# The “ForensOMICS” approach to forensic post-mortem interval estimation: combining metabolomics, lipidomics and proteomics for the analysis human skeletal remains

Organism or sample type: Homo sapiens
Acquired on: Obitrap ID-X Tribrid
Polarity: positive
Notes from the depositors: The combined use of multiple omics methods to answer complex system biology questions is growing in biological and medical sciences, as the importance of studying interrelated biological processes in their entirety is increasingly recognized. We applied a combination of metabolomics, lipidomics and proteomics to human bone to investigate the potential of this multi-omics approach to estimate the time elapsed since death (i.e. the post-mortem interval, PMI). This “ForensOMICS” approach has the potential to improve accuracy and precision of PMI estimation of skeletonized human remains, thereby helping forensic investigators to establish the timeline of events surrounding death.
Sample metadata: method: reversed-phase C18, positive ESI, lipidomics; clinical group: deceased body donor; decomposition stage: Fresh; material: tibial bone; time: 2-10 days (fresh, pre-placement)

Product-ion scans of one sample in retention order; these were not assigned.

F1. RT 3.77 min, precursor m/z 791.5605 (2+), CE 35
173.457: 12
173.466: 6
380.130: 1
403.411: 1
474.001: 1
613.123: 1
659.286: 1
793.544: 100
1187.125: 1
1572.219: 1

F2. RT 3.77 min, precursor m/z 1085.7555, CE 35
189.877: 3
253.090: 3
339.972: 3
367.039: 3
473.339: 3
534.952: 4
559.676: 3
609.557: 3
864.707: 4
1085.753: 100

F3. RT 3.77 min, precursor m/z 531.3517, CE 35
104.032: 6
137.874: 6
193.072: 6
226.743: 6
531.350: 100

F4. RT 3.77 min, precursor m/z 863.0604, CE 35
103.930: 2
111.973: 2
117.926: 2
202.836: 3
426.747: 3
450.003: 4
702.337: 4
716.709: 4
863.055: 100

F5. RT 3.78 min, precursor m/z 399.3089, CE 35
85.101: 1
142.101: 1
176.851: 1
296.294: 1
399.309: 100

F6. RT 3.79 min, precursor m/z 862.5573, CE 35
110.872: 2
172.814: 3
172.825: 3
228.901: 3
235.179: 3
343.853: 3
349.165: 4
685.941: 3
862.552: 100

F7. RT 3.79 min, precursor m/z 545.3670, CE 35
111.082: 3
174.816: 3
280.317: 3
314.161: 3
351.386: 3
363.162: 3
425.153: 4
443.164: 3
487.363: 4
545.366: 100

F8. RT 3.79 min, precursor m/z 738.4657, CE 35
153.881: 1
153.888: 1
244.086: 2
269.154: 2
330.132: 2
489.259: 2
499.606: 2
548.217: 2
655.389: 3
738.466: 100

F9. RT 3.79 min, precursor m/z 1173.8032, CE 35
235.845: 3
423.356: 3
626.429: 3
1167.875: 3
1173.808: 100

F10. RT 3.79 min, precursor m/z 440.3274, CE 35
89.060: 1
376.320: 13
404.319: 1
404.351: 100
440.327: 8

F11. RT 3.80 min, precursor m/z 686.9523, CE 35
89.060: 4
103.039: 2
111.042: 2
133.086: 3
241.216: 4
250.835: 2
325.082: 2
625.861: 2
674.519: 2
686.952: 100

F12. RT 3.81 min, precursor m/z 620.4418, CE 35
89.060: 17
119.963: 9
133.086: 15
233.190: 15
277.217: 8
290.813: 7
388.375: 8
551.385: 9
603.411: 25
620.451: 100

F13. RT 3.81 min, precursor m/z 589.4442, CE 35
83.107: 2
83.961: 2
98.081: 2
103.957: 2
195.100: 2
280.207: 2
335.219: 9
376.805: 2
531.386: 4
589.439: 100

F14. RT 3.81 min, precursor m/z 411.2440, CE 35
171.901: 33
176.095: 34
181.902: 39
278.168: 41
329.178: 76
340.858: 76
358.869: 50
360.907: 44
368.843: 71
386.854: 100

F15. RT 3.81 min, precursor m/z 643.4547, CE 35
89.059: 74
133.086: 100
143.006: 85
157.078: 63
240.978: 72
275.152: 72
334.794: 71
371.025: 66
555.370: 88
572.630: 75

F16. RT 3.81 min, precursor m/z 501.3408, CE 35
78.063: 2
102.140: 2
121.913: 2
182.200: 2
215.818: 2
258.019: 2
319.137: 2
441.333: 2
443.336: 4
501.341: 100

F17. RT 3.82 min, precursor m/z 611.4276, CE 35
89.060: 26
165.091: 29
197.907: 24
220.824: 24
302.215: 23
308.052: 23
317.187: 24
570.792: 25
578.448: 24
611.428: 100

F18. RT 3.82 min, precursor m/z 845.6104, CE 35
90.983: 5
97.126: 5
104.008: 7
182.140: 7
184.073: 25
224.218: 9
263.288: 8
353.231: 9
451.940: 10
845.608: 100

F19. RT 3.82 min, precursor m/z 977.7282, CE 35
324.672: 8
382.853: 8
418.305: 8
436.999: 8
447.497: 8
452.094: 8
647.487: 22
721.488: 11
723.991: 9
977.726: 100

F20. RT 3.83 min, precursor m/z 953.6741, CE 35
141.187: 3
158.020: 3
183.824: 3
383.143: 3
441.887: 4
679.905: 4
689.054: 4
795.037: 4
907.295: 16
953.674: 100

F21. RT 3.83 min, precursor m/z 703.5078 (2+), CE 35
133.086: 4
173.463: 18
339.221: 3
395.277: 4
451.302: 3
645.425: 3
663.438: 3
705.391: 40
705.526: 100
1365.895: 4

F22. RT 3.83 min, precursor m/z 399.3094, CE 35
100.951: 1
103.916: 1
147.065: 1
167.092: 1
195.136: 1
296.295: 4
399.309: 100

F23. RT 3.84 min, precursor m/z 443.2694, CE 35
70.089: 5
117.091: 9
122.885: 4
192.815: 4
275.111: 10
289.093: 5
323.225: 14
341.236: 30
377.323: 12
405.353: 100

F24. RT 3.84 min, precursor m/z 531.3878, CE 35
89.060: 100
93.037: 43
128.877: 45
133.086: 83
134.971: 49
148.979: 43
155.033: 42
305.865: 49
341.828: 47
365.753: 44

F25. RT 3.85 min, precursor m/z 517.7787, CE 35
127.949: 39
165.090: 48
169.191: 44
305.313: 39
366.776: 40
428.833: 68
454.126: 32
474.305: 100

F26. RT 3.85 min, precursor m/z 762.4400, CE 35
233.192: 5
321.210: 17
339.221: 13
388.773: 6
519.371: 6
618.739: 5
630.913: 5
677.705: 7
703.392: 100
762.441: 66

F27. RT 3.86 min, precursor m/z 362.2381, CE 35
108.845: 1
177.229: 2
200.029: 2
320.269: 2
321.210: 100
339.221: 91
357.231: 2
362.238: 6

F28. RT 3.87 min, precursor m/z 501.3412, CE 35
128.888: 3
146.869: 3
230.988: 3
302.006: 3
443.335: 4
460.382: 3
474.818: 4
501.341: 100

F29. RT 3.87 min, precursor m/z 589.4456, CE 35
169.838: 3
195.100: 4
240.272: 4
303.287: 3
335.219: 19
402.257: 3
415.031: 3
446.859: 4
518.242: 4
589.441: 100

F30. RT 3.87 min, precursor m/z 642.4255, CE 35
87.044: 3
89.060: 8
103.870: 3
133.086: 8
227.129: 4
241.216: 4
442.290: 3
521.568: 3
589.481: 5
642.424: 100

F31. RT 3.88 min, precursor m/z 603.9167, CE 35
89.060: 5
321.210: 76
322.213: 8
339.221: 100
340.224: 9
362.238: 7
381.268: 4
446.935: 2
502.766: 2
579.005: 2

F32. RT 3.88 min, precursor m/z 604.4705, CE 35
89.060: 8
144.851: 6
177.128: 6
207.254: 7
321.210: 94
322.214: 100
339.221: 91
340.225: 89
363.240: 12
393.968: 6

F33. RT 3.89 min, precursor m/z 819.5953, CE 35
159.965: 10
184.073: 30
419.386: 11
513.322: 11
555.276: 23
563.359: 12
596.874: 11
602.782: 12
647.486: 30
819.596: 100

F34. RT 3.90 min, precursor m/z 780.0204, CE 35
89.060: 100
121.861: 42
132.104: 43
133.086: 72
160.093: 55
172.080: 46
251.944: 62
631.891: 54
634.706: 58

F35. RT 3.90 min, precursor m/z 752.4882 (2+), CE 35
173.460: 38
227.200: 6
394.558: 3
409.378: 3
587.832: 3
687.418: 3
735.495: 4
752.495: 100
1481.986: 21
1482.992: 7

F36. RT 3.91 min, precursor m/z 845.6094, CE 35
162.930: 4
184.073: 12
206.105: 4
210.260: 5
288.977: 4
563.356: 11
673.501: 8
692.809: 5
733.786: 5
845.610: 100

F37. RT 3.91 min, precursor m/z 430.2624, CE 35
358.309: 100
394.285: 8
430.262: 9

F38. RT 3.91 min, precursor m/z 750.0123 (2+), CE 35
173.454: 13
173.463: 100
377.216: 16
750.011: 32
921.526: 17
1053.597: 12
1173.807: 19
1217.830: 11
1261.854: 14
1477.700: 14

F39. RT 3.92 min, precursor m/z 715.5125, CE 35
89.060: 3
347.694: 2
377.232: 3
392.815: 2
433.257: 5
585.300: 2
655.460: 5
715.512: 100

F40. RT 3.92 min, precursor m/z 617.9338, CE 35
89.060: 83
92.965: 34
122.859: 30
133.086: 51
189.087: 45
291.060: 27
299.043: 29
335.220: 100
599.463: 35

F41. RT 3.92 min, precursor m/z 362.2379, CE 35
64.088: 4
74.080: 4
219.112: 4
265.320: 4
321.210: 99
339.221: 100
362.239: 7

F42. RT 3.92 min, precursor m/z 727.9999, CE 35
89.060: 100
133.087: 79
171.140: 18
177.113: 25
209.881: 17
210.118: 17
271.170: 16
327.230: 48
627.717: 16
662.864: 16

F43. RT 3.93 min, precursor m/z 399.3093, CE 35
81.070: 31
94.997: 28
95.085: 53
109.101: 27
159.117: 30
288.166: 31
330.848: 52
383.332: 100

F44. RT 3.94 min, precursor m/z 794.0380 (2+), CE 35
147.341: 22
147.351: 23
147.361: 47
147.371: 21
173.461: 100
184.073: 26
794.035: 20
1129.794: 21
1305.893: 21
1541.997: 21

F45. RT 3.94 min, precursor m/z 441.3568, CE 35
87.996: 5
89.060: 6
101.977: 5
127.869: 5
294.364: 5
332.090: 5
441.356: 100

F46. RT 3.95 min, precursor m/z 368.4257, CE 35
71.085: 1
103.931: 1
114.974: 1
142.999: 1
292.916: 1
322.797: 1
340.224: 1
340.838: 1
368.426: 100

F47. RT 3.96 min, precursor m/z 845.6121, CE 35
133.086: 7
184.073: 10
208.092: 5
209.893: 6
279.749: 6
343.917: 6
551.135: 8
587.466: 6
736.475: 7
845.610: 100

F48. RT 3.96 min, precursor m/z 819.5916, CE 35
89.060: 20
103.088: 15
207.000: 15
221.140: 16
288.331: 17
314.752: 20
340.250: 16
513.038: 17
636.538: 21
819.599: 100

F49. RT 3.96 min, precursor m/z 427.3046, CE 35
71.086: 19
129.055: 36
133.086: 17
144.081: 31
268.043: 18
321.211: 25
324.327: 24
339.221: 35
349.769: 17
427.304: 100

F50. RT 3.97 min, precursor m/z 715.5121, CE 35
136.170: 5
160.052: 5
184.075: 5
212.975: 6
242.156: 5
433.260: 8
647.490: 6
715.518: 100

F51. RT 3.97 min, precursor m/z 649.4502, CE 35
317.798: 3
354.239: 3
362.109: 2
451.171: 3
468.408: 2
472.962: 3
649.450: 100

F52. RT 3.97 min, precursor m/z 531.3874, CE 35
73.029: 32
89.060: 100
119.995: 29
133.086: 47
263.963: 26
343.771: 26
516.359: 33

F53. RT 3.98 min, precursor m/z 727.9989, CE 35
89.060: 100
97.061: 31
114.133: 34
123.134: 29
132.904: 33
255.947: 32
523.493: 44
601.540: 36

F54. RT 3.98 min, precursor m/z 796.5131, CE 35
94.000: 39
102.876: 31
136.939: 45
160.802: 48
186.964: 51
227.201: 100
232.029: 69
265.010: 61
366.684: 64
530.469: 62

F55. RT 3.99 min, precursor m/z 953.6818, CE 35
167.054: 4
248.224: 6
283.825: 5
352.016: 5
395.029: 6
503.427: 6
861.716: 6
953.674: 100

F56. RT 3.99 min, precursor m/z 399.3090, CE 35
101.033: 99
124.147: 86
147.944: 100
165.975: 80
208.194: 75
219.825: 79
337.291: 85
362.282: 85

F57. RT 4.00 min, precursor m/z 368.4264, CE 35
173.462: 2
368.426: 100

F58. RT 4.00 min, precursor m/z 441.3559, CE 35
74.932: 3
76.985: 3
89.060: 7
118.912: 3
167.884: 3
175.004: 3
221.861: 3
296.342: 3
345.296: 3
441.355: 100

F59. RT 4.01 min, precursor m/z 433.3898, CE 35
70.065: 100
71.086: 82
89.060: 64
113.850: 64
115.940: 70
133.086: 57
169.836: 56
225.172: 62

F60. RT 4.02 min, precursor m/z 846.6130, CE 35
133.086: 27
170.799: 26
190.204: 29
212.872: 29
286.118: 29
325.126: 34
390.863: 31
553.320: 36
763.958: 36
846.616: 100

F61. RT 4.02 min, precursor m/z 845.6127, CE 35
128.930: 18
158.819: 17
184.073: 25
356.855: 17
444.308: 18
476.718: 18
492.370: 19
599.812: 17
769.431: 19
845.611: 100

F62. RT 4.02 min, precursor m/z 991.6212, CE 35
105.113: 57
126.882: 57
135.022: 72
139.179: 68
159.192: 69
186.200: 81
444.266: 89
518.453: 85
543.439: 96
627.396: 100

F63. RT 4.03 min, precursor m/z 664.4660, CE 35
89.060: 24
133.086: 20
146.821: 9
277.216: 15
384.144: 13
439.203: 11
496.271: 10
608.394: 17
647.438: 14
664.468: 100

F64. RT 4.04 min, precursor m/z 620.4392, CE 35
87.044: 7
89.060: 11
133.086: 11
142.147: 5
233.190: 9
277.216: 12
357.001: 6
491.285: 10
603.413: 14
620.443: 100

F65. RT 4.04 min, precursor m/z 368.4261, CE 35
71.085: 1
85.101: 1
173.456: 1
173.465: 2
368.426: 100

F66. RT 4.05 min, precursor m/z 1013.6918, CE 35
154.874: 16
214.172: 16
296.859: 15
316.662: 18
361.927: 15
374.816: 17
521.188: 16
943.418: 18
995.912: 20
1013.692: 100

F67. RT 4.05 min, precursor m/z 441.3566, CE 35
72.059: 8
73.028: 8
89.060: 19
133.086: 12
138.049: 8
159.179: 9
243.162: 9
312.242: 8
436.362: 9
441.356: 100

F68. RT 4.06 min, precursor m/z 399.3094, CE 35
71.086: 6
129.055: 5
399.309: 100

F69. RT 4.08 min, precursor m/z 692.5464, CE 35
89.059: 100
92.055: 76
161.108: 74
245.291: 92
399.824: 81
504.087: 78
532.824: 69
656.262: 72

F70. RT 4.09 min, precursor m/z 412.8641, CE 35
87.044: 100
98.985: 51
186.977: 56
232.928: 73
282.905: 98
285.097: 70
358.346: 60
374.199: 54

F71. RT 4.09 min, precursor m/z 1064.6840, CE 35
102.205: 5
106.223: 6
110.084: 6
173.456: 100
173.466: 95
541.844: 11

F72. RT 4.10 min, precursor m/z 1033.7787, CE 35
108.910: 42
109.925: 47
122.146: 57
159.036: 69
190.855: 75
620.792: 81
794.510: 100
851.020: 83

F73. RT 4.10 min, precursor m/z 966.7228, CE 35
133.086: 100
157.965: 76
210.093: 84
220.745: 72
289.118: 78
406.337: 88
429.081: 83
489.189: 88
730.454: 86
855.622: 96

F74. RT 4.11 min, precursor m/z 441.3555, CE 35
70.065: 70
71.085: 45
89.060: 100
89.967: 34
104.961: 32
120.053: 33
130.086: 84
133.086: 41
342.740: 32
441.354: 81

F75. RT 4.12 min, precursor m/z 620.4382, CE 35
89.060: 26
133.086: 26
155.831: 10
177.112: 13
227.200: 10
277.216: 16
278.346: 9
491.285: 11
603.410: 30
620.442: 100

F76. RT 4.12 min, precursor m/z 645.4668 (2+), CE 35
133.086: 6
173.454: 8
173.463: 55
184.073: 100
342.883: 5
353.686: 6
647.495: 14
716.327: 6
931.721: 5
1053.620: 7

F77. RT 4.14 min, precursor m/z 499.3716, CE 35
72.023: 35
89.060: 100
105.980: 35
150.825: 34
214.936: 39
469.352: 48

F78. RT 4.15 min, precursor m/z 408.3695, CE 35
68.995: 49
80.948: 100
125.142: 53
195.123: 86
196.126: 75
206.225: 50

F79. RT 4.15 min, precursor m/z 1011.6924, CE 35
100.918: 39
102.877: 41
107.862: 46
198.241: 65
578.346: 90
759.847: 88
909.314: 100
936.382: 80

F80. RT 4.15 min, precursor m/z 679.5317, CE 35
239.934: 93
288.038: 93
313.856: 83
567.365: 100

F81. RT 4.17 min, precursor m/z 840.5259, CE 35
227.201: 100
292.951: 56
375.694: 62
377.046: 61
421.397: 54
490.296: 67
541.121: 60
688.251: 69
734.729: 61
828.513: 73

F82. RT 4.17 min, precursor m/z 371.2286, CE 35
83.903: 52
89.060: 70
101.060: 100
111.044: 92
115.090: 47
117.951: 44
129.055: 78
147.065: 91
211.860: 48

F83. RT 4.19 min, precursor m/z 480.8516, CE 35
68.097: 47
89.060: 100
133.086: 80
239.150: 74
280.932: 54
282.905: 70
325.218: 51
350.893: 87
412.865: 44
448.318: 52

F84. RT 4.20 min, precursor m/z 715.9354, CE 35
87.044: 45
89.060: 76
133.087: 100
170.206: 33
241.218: 41
642.970: 36

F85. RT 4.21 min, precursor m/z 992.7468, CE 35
265.333: 82
314.162: 76
341.804: 80
407.831: 71
513.318: 73
529.997: 70
644.388: 82
731.345: 100
787.442: 79
904.487: 76

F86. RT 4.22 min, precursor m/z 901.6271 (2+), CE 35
147.343: 20
147.353: 34
147.363: 40
147.372: 16
173.460: 100
520.513: 16
699.159: 15
887.652: 17
912.437: 15
1620.434: 18

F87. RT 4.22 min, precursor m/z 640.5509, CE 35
89.060: 100
113.990: 31
133.086: 53
177.112: 33
191.044: 33
281.940: 31
333.253: 35
366.727: 42
389.248: 39
623.510: 41

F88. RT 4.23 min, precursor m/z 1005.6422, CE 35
124.838: 54
173.140: 75
289.725: 91
361.333: 81
372.028: 100
462.724: 84
469.078: 77
500.769: 96

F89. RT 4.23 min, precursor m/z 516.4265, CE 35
123.990: 64
133.086: 100
160.928: 63
161.973: 77
280.100: 77
300.024: 65

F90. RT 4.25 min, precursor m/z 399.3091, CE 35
75.081: 6
97.101: 7
101.060: 7
117.031: 7
122.855: 7
129.054: 7
165.897: 6
261.308: 6
332.718: 6
399.309: 100

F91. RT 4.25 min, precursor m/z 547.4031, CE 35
80.047: 10
157.880: 9
182.075: 9
245.931: 9
278.094: 10
334.157: 46
390.220: 95
446.283: 52
470.029: 11
502.345: 100

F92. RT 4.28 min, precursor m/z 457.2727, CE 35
135.981: 90
173.224: 89
186.986: 100
209.884: 87
248.280: 86
265.790: 97
297.249: 99
317.833: 90

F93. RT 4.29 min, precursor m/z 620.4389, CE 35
89.060: 33
133.086: 28
177.113: 16
233.190: 12
277.216: 22
491.287: 17
598.677: 9
603.410: 29
620.442: 100

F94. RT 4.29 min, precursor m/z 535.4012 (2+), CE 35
133.086: 61
147.348: 16
147.357: 39
147.368: 20
147.377: 24
147.385: 15
173.462: 100
177.112: 29
238.531: 16
406.751: 21

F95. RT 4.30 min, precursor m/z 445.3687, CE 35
165.091: 100
224.271: 69
242.845: 68
252.950: 77
268.032: 67
275.804: 73
285.960: 71
321.000: 70
381.705: 69
427.357: 93

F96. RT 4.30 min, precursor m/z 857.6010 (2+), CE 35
147.341: 4
147.350: 6
147.359: 8
147.370: 4
173.456: 6
173.465: 13
441.298: 100
730.560: 4
1566.617: 4
1615.346: 4

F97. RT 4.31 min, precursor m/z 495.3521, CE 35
80.003: 44
89.060: 78
133.086: 52
137.949: 53
146.176: 42
181.050: 61
190.126: 42
221.002: 52
399.765: 54
495.351: 100

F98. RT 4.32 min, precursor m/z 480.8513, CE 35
89.060: 83
96.095: 66
133.086: 72
239.149: 93
282.906: 100
312.143: 56
324.669: 56
350.893: 84
364.079: 67
412.865: 54

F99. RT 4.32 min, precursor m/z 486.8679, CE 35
71.925: 34
90.977: 75
103.091: 41
133.086: 36
220.935: 88
278.930: 36
349.216: 34
350.894: 100
385.270: 39
390.835: 93

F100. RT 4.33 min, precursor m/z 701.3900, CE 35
89.060: 67
133.087: 100
142.033: 47
166.157: 37
389.653: 43
461.297: 44
584.497: 54
636.333: 40

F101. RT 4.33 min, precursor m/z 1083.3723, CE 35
147.332: 18
147.342: 24
147.352: 30
147.361: 41
147.372: 18
170.615: 14
172.405: 15
173.453: 25
173.463: 100
210.505: 15

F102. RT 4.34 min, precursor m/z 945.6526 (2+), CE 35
173.462: 100
205.727: 9
243.027: 8
245.830: 8
297.274: 9
334.164: 9
423.987: 8
456.757: 9
713.242: 10
1406.509: 9

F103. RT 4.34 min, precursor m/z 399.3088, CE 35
116.967: 14
120.972: 15
191.093: 14
256.911: 14
260.280: 14
399.309: 100

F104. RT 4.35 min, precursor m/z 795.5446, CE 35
108.141: 10
172.205: 9
270.134: 12
356.078: 12
416.480: 13
515.267: 13
604.426: 13
664.664: 14
769.429: 13
795.544: 100

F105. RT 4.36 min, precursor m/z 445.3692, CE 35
89.060: 77
97.101: 38
165.091: 77
179.091: 41
425.669: 43
427.357: 100

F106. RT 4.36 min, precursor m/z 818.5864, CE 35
190.236: 78
296.716: 77
332.120: 84
337.254: 81
346.660: 79
515.023: 93
549.974: 91
675.773: 86
716.917: 100
721.405: 98

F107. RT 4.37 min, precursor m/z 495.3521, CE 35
89.060: 100
111.979: 57
139.039: 64
285.947: 61
342.812: 62
357.368: 65
373.935: 58
477.339: 83
480.032: 57
495.351: 96

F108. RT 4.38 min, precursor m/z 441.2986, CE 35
84.082: 11
94.936: 11
103.927: 12
105.930: 16
117.091: 100
123.013: 14
175.133: 57
233.175: 22
425.311: 27

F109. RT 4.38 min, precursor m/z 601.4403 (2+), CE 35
133.086: 48
139.778: 13
173.462: 100
177.112: 23
328.915: 12
459.566: 11
541.731: 13
603.460: 32
609.847: 13
1071.411: 13

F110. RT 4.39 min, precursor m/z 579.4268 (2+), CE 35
133.086: 24
160.495: 9
170.698: 10
173.187: 9
173.454: 20
173.463: 100
177.112: 12
259.449: 11
275.094: 10
279.604: 13

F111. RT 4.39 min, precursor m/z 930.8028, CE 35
149.957: 76
199.152: 84
219.003: 86
223.886: 100
224.819: 97
280.949: 88
362.220: 86
414.494: 85
439.017: 91
455.668: 89

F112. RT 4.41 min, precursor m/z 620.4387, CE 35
89.060: 27
133.086: 24
233.190: 18
277.217: 32
321.242: 21
510.074: 16
514.622: 15
538.160: 14
603.413: 32
620.440: 100

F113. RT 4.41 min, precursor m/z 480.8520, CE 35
89.060: 100
90.977: 75
133.086: 60
162.877: 39
239.149: 86
282.905: 89
342.876: 39
350.893: 70
396.817: 39
430.874: 49

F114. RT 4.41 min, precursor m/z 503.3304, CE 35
243.301: 20
251.047: 74
275.149: 19
295.228: 20
307.110: 54
325.950: 20
363.171: 29
391.205: 100
447.267: 79
503.333: 58

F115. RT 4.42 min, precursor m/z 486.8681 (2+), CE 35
173.454: 36
173.464: 100
220.935: 19
288.922: 25
350.893: 68
372.824: 19
390.835: 49
423.161: 18
696.602: 16
698.774: 16

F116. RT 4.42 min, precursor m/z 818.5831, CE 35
89.060: 100
115.105: 42
133.086: 67
376.237: 66
392.438: 69
406.182: 59
444.844: 74
450.223: 73
670.694: 70
789.160: 69

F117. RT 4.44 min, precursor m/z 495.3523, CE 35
87.123: 46
114.039: 53
124.902: 47
281.740: 50
369.318: 46
388.872: 49
459.530: 45
477.339: 52
483.699: 48
495.352: 100

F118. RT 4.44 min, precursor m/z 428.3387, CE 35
65.057: 86
89.060: 82
122.997: 85
193.180: 76
195.248: 88
197.915: 90
236.275: 100
262.293: 86
318.060: 87
